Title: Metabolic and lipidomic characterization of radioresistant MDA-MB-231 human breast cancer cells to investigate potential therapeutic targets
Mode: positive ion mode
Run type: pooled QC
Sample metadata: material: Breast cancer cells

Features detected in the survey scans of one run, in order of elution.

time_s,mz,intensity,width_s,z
33,836.2,1.6e4,3,-
33,780.6,1.6e4,1,-
33,830.7,1.5e4,5,-
33,704.1,1.5e4,1,-
33,622.6,1.5e4,3,-
33,1009.6,2.9e4,1,-
33,719.4,2.1e4,7,-
33,772.6,1.9e4,8,1
33,1041.1,1.8e4,4,1
33,1033.2,1.7e4,2,-
33,748.5,1.7e4,2,-
33,730.6,1.6e4,5,-
33,824.2,1.6e4,1,-
33,1043.4,1.5e4,5,-
33,720.5,3.3e4,3,-
33,762.7,2.5e4,1,-
33,590.8,2.0e4,6,-
33,792.3,1.8e4,11,-
33,616.4,1.8e4,8,-
33,585.9,1.6e4,5,-
33,707.6,1.6e4,3,-
33,614.4,1.5e4,6,-
33,685.0,2.1e4,5,-
33,744.4,1.6e4,4,-
34,797.6,1.6e4,2,-
34,766.4,1.6e4,4,-
34,599.0,1.6e4,2,-
34,598.9,1.5e4,7,-
34,626.1,1.7e4,12,-
34,821.9,1.7e4,2,-
34,639.3,1.6e4,9,-
34,584.3,1.5e4,2,-
34,762.1,2.3e4,7,-
34,835.2,2.0e4,7,-
34,805.7,1.9e4,2,-
34,746.4,3.3e4,7,-
34,894.9,2.5e4,1,-
34,624.8,2.5e4,3,-
34,815.6,2.3e4,5,-
34,824.9,1.9e4,4,-
34,812.4,1.8e4,9,-
34,798.1,1.7e4,1,-
34,562.9,3.2e4,4,-
34,810.5,2.2e4,8,-
34,1041.5,1.6e4,6,-
34,593.8,2.0e4,2,-
34,615.0,1.9e4,4,-
34,719.8,1.6e4,3,-
34,794.4,1.9e4,11,-
34,820.3,3.3e4,9,-
34,758.7,3.2e4,1,-
34,984.7,1.6e4,3,-
35,817.7,2.2e4,6,-
35,735.4,1.9e4,12,-
35,746.8,1.8e4,2,-
35,769.4,1.7e4,3,-
35,600.5,1.7e4,6,-
35,943.9,1.6e4,5,-
35,796.8,1.5e4,2,-
35,831.8,2.0e4,9,-
35,820.8,1.9e4,2,-
35,795.6,1.8e4,4,-
35,591.6,1.7e4,3,-
35,533.1,1.5e4,4,-
35,806.5,1.5e4,2,-
35,608.5,2.5e4,3,-
35,1036.5,2.2e4,7,1
35,684.1,1.9e4,7,-
35,585.2,1.9e4,2,-
35,642.1,1.8e4,2,-
35,734.1,1.7e4,4,-
35,1085.5,1.5e4,4,-
35,895.4,2.6e4,7,-
35,1036.8,1.8e4,9,1
35,703.7,1.7e4,1,-
35,1168.6,1.7e4,1,-
35,640.6,1.7e4,2,-
35,1089.7,1.6e4,3,-
35,562.5,1.6e4,2,-
35,1015.3,1.5e4,8,-
35,789.6,2.9e4,8,-
35,808.5,2.6e4,5,1
35,816.1,2.5e4,4,-
35,814.9,2.3e4,14,-
35,624.0,2.2e4,4,-
35,596.0,2.1e4,2,-
35,626.8,2.0e4,2,1
35,783.1,1.7e4,1,-
35,813.6,1.5e4,8,-
35,842.7,1.5e4,3,-
35,615.4,1.5e4,1,-
35,782.8,2.3e4,0,-
35,611.8,2.2e4,14,-
35,687.3,2.0e4,1,-
35,986.3,1.9e4,7,-
35,1039.2,1.7e4,3,1
35,607.6,1.6e4,2,-
35,826.4,1.6e4,2,-
35,522.5,1.6e4,3,-
35,596.4,1.6e4,5,-
